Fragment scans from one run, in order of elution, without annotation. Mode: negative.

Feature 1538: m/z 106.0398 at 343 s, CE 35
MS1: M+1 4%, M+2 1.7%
m/z 59.9953,8  64.0181,11  65.0133,18  103.9189,1  106.0399,100

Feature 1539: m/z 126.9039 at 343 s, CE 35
m/z 126.9040,100

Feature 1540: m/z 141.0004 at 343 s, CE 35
m/z 63.9612,100  65.9097,16  74.9926,63  93.0335,31  102.9527,16  141.0007,88

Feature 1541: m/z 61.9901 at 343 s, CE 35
m/z 61.9872,100

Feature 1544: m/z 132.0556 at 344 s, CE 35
m/z 65.0133,14  67.0290,63  77.0134,10  78.9070,6  80.0646,5  81.0448,17  85.1205,5  91.0290,100  93.0002,13  105.0448,20  116.1068,5  132.0558,78

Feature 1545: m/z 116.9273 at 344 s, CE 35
m/z 57.0334,1  73.0283,1  90.0086,1  99.9247,19  116.9275,100

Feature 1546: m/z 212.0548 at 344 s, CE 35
m/z 61.9871,3  63.9613,42  64.9691,100  92.0494,25  93.0335,3  134.0271,3  136.0428,21  141.0007,40  146.0966,36  148.1123,59  156.0117,18

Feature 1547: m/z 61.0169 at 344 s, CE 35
m/z 60.9919,100

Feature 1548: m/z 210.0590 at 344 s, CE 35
m/z 61.9872,100  141.0006,3  156.0117,3  210.0591,4

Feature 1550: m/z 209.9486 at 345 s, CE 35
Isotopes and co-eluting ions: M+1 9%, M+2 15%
m/z 61.9872,100  141.0007,3  156.0117,3  209.9487,51

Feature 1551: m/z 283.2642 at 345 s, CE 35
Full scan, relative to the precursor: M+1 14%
m/z 283.2643,100

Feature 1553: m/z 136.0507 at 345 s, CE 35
m/z 61.9873,65  63.9614,43  65.9973,31  66.9095,36  67.0291,35  81.9551,46  86.8996,36  129.0873,35  136.0511,100

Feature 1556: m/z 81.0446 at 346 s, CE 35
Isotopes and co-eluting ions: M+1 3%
m/z 64.0181,6  65.0133,20  81.0446,100

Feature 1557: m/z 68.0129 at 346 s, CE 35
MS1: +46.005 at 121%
m/z 50.0024,36  52.9978,1  53.9904,1  57.2895,1  59.3491,2  65.9974,3  68.0130,100

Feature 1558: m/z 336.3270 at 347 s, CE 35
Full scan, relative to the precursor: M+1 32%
m/z 58.0287,5  61.9871,3  78.0298,2  125.9408,2  134.8320,2  135.0356,2  139.8978,3  162.0768,2  232.1455,2  232.1587,2  274.8810,9  318.8889,6  325.7397,3  336.3277,100

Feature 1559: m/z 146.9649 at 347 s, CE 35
m/z 61.9872,100

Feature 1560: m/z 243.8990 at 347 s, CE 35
m/z 61.9872,100  151.9124,3  197.9059,27  243.8993,31

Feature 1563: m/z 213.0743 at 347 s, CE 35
m/z 63.9613,9  64.9691,19  92.0495,3  93.0528,3  136.0429,3  137.0464,2  141.0007,3  142.0043,4  147.1001,7  148.1124,2  149.1157,12  156.0116,2  157.0156,2  213.0782,100

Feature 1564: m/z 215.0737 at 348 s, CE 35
m/z 65.9570,11  66.9649,21  92.0494,3  93.0528,4  126.9040,2  138.0386,3  142.9965,4  144.0000,5  144.0079,4  147.1000,9  149.1156,13  159.0109,2  186.8973,2  215.0737,100

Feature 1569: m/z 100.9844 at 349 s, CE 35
m/z 55.0540,26  56.9946,100  61.9872,41  65.9499,26  76.9101,26  98.9257,27

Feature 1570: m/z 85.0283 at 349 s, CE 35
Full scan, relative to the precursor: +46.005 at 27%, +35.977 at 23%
m/z 60.9678,9  85.0283,100

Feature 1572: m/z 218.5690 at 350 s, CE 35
m/z 69.9573,30  83.0491,38  85.0283,100  87.9259,25  95.0734,26  164.8375,25

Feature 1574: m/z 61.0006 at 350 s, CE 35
m/z 60.9919,100

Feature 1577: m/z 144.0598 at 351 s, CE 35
m/z 65.0133,9  65.9973,11  74.9482,9  77.9323,7  99.9246,100  102.0329,8  109.9655,7  144.0560,49

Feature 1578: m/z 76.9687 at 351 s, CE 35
m/z 59.9661,4  59.9841,3  76.9689,100

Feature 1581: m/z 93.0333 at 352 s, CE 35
m/z 53.0684,1  65.0133,2  65.0384,2  65.9973,2  66.0337,1  73.0103,3  74.9896,2  93.0334,100

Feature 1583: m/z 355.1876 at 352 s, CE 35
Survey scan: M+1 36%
m/z 53.2056,15  53.5563,13  54.8184,16  56.3075,17  61.9871,100  68.8391,19  68.8467,15  87.6168,16  139.4854,14  156.2847,14  168.5323,14  192.8127,16  222.1546,47  273.3840,16

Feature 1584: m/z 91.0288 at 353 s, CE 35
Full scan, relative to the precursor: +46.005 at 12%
m/z 50.0025,20  59.0127,12  59.9662,5  64.0181,5  65.0133,2  66.8939,2  74.9896,31  75.9610,5  91.0290,100

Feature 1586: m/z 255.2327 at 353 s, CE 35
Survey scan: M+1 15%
m/z 255.2330,100

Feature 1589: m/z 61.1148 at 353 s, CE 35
m/z 60.9919,100

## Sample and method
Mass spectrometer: Q Exactive
Run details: method: HILIC negative mode DDA; run type: pooled QC; material: Marine particulate matter; chromatography: HILIC; SeQuant ZIC- pHILIC (150 x 2.1mm,5um)
Project: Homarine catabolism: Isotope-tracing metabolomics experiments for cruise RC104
